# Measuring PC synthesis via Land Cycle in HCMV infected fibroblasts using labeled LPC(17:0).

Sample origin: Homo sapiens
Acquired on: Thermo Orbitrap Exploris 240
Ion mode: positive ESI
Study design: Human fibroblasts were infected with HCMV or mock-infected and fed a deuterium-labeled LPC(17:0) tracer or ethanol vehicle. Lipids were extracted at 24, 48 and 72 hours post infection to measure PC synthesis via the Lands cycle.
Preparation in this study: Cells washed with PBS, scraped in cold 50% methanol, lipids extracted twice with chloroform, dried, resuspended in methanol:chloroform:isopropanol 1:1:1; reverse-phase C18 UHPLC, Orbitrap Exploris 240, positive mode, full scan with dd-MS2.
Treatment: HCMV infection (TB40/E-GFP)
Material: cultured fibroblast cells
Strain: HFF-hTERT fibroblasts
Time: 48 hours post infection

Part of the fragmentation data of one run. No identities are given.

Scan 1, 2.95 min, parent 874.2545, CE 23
{"masses": [857.2281, 193.0492, 599.1160, 813.2037, 858.2306, 857.1241, 460.0845, 769.1753, 281.1024, 712.4970, 169.8333, 469.9991, 385.0934, 105.1375],
 "heights": [100, 14, 11, 9, 7, 5, 4, 4, 4, 3, 3, 3, 3, 3]}

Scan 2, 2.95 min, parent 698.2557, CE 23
{"masses": [295.1029, 369.1230, 239.0950, 221.0843, 345.6553, 107.0196, 262.2545, 407.7895, 500.4879],
 "heights": [100, 84, 51, 50, 45, 40, 40, 39, 36]}

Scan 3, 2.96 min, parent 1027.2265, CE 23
{"masses": [1027.2260, 599.1157, 600.1171, 791.1595, 835.1753, 548.6026, 261.9524, 277.2395],
 "heights": [100, 5, 2, 1, 1, 1, 1, 1]}

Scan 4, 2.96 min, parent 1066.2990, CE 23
{"masses": [1049.2711, 599.1147, 600.1185, 385.0918, 193.0496, 1005.2478, 473.1446, 429.1153, 237.0756, 1050.2777, 577.1341, 791.1561, 601.1207, 1006.2319, 378.4212, 113.0810, 678.6027],
 "heights": [100, 24, 9, 7, 6, 5, 5, 5, 4, 3, 3, 3, 2, 2, 2, 2, 2]}

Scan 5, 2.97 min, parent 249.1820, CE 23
{"masses": [249.1831, 189.1642, 76.1100, 111.0622],
 "heights": [100, 2, 2, 2]}

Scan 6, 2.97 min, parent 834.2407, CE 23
{"masses": [817.2141, 355.0699, 357.0692, 599.1171, 356.0704, 299.0621, 814.7224, 212.7746, 644.6777, 600.1262, 179.9740, 123.9775, 122.8718, 347.8534],
 "heights": [100, 67, 46, 31, 28, 18, 17, 17, 17, 16, 16, 15, 15, 14]}

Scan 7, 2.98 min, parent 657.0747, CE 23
{"masses": [80.9478, 599.1154],
 "heights": [100, 20]}

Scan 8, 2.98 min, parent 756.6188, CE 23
{"masses": [713.1391, 172.0625, 336.0051, 299.7878, 94.0260, 599.1193],
 "heights": [100, 76, 76, 67, 67, 66]}

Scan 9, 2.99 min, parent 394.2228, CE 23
{"masses": [103.0279, 247.7290, 358.8701, 302.3531, 167.1210],
 "heights": [100, 100, 90, 83, 82]}

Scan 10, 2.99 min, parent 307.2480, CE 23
{"masses": [50.0637, 271.1519, 280.1927, 104.9604],
 "heights": [100, 99, 90, 86]}

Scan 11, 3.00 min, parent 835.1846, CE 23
{"masses": [835.1842, 203.0854],
 "heights": [100, 1]}

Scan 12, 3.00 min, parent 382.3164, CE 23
{"masses": [81.4009, 149.3279, 63.4131, 125.4297, 142.6328, 135.4321, 95.6647, 71.9043],
 "heights": [100, 95, 94, 92, 88, 83, 83, 80]}

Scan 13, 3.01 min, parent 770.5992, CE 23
{"masses": [193.0495, 194.0529, 385.0922, 386.0946, 599.1144, 600.1187, 195.0543, 149.0233],
 "heights": [100, 33, 10, 10, 4, 4, 3, 3]}

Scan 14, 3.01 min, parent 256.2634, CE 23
{"masses": [256.2633, 69.0766],
 "heights": [100, 1]}

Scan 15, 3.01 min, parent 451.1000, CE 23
{"masses": [451.0995, 89.0596, 109.8894, 198.0795, 99.9137, 326.3703, 101.9616, 188.1926],
 "heights": [100, 2, 2, 2, 2, 2, 2, 2]}

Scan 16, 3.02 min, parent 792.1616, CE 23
{"masses": [792.1611, 117.0909, 175.1329, 233.1748],
 "heights": [100, 2, 1, 1]}

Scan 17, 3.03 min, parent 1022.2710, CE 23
{"masses": [1005.2440, 193.0494, 385.0918, 429.1176, 1006.2486, 599.1166, 961.2141, 577.1328, 237.0748],
 "heights": [100, 10, 10, 10, 5, 3, 2, 2, 2]}

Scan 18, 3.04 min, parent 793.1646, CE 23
{"masses": [793.1635, 117.0910, 175.1325, 600.7761, 599.1104, 216.9229, 152.1237, 212.2010, 460.5059, 316.8202, 507.1762, 437.8260, 183.1830, 277.0467],
 "heights": [100, 2, 2, 1, 1, 1, 1, 1, 1, 1, 1, 1, 1, 1]}

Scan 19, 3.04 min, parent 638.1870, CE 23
{"masses": [621.1577, 373.0415, 232.2109, 181.0653],
 "heights": [100, 6, 6, 6]}

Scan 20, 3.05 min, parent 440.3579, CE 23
{"masses": [311.1294, 198.1574, 124.0584, 98.1119],
 "heights": [100, 23, 22, 18]}

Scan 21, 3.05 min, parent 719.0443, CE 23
{"masses": [599.1153, 142.9388, 422.1830, 232.1860, 309.9154, 269.8437, 282.0178, 76.9095, 76.0602],
 "heights": [100, 11, 3, 3, 3, 3, 3, 3, 3]}

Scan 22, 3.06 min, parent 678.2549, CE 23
{"masses": [102.1279, 484.1685, 104.8605],
 "heights": [100, 77, 74]}

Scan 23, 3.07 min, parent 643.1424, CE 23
{"masses": [643.1415, 346.2858],
 "heights": [100, 1]}

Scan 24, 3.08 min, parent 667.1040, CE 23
{"masses": [599.1154, 90.9767, 184.0734, 369.9161, 103.8607, 517.4860, 231.1321],
 "heights": [100, 35, 18, 10, 9, 9, 9]}

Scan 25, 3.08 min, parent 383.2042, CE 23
{"masses": [383.2039, 327.1417],
 "heights": [100, 2]}

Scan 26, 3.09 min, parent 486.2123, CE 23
{"masses": [443.2234, 474.2554, 77.8708, 90.0831, 433.2461, 75.0602, 156.0179, 71.0316],
 "heights": [100, 99, 91, 89, 88, 84, 82, 79]}

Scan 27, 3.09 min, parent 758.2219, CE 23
{"masses": [299.0617, 429.0889, 503.1081, 415.0368, 355.0703, 359.0279, 281.0511, 239.0952, 221.0846, 225.0434, 167.0550, 295.1028, 341.0185, 149.0450, 758.2236, 651.1801, 740.8192, 208.1637, 369.1227, 314.9915, 351.8722, 227.7985],
 "heights": [100, 56, 51, 41, 40, 39, 32, 19, 15, 10, 7, 7, 6, 5, 5, 5, 5, 5, 5, 4, 4, 4]}

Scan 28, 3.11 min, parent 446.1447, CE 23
{"masses": [360.0277, 62.9410, 436.5299, 308.8095, 310.8587, 238.9480, 156.9144],
 "heights": [100, 92, 91, 89, 88, 87, 74]}

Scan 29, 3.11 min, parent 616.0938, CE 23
{"masses": [117.0907, 175.1330, 233.1740, 175.0818, 201.7845, 338.8553, 531.1734, 469.1330, 149.1909],
 "heights": [100, 66, 28, 23, 21, 20, 20, 19, 19]}

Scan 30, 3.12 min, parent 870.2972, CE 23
{"masses": [102.1276, 599.1166, 614.5091, 184.0724, 199.0045, 842.3239, 177.9840],
 "heights": [100, 22, 9, 8, 8, 8, 8]}
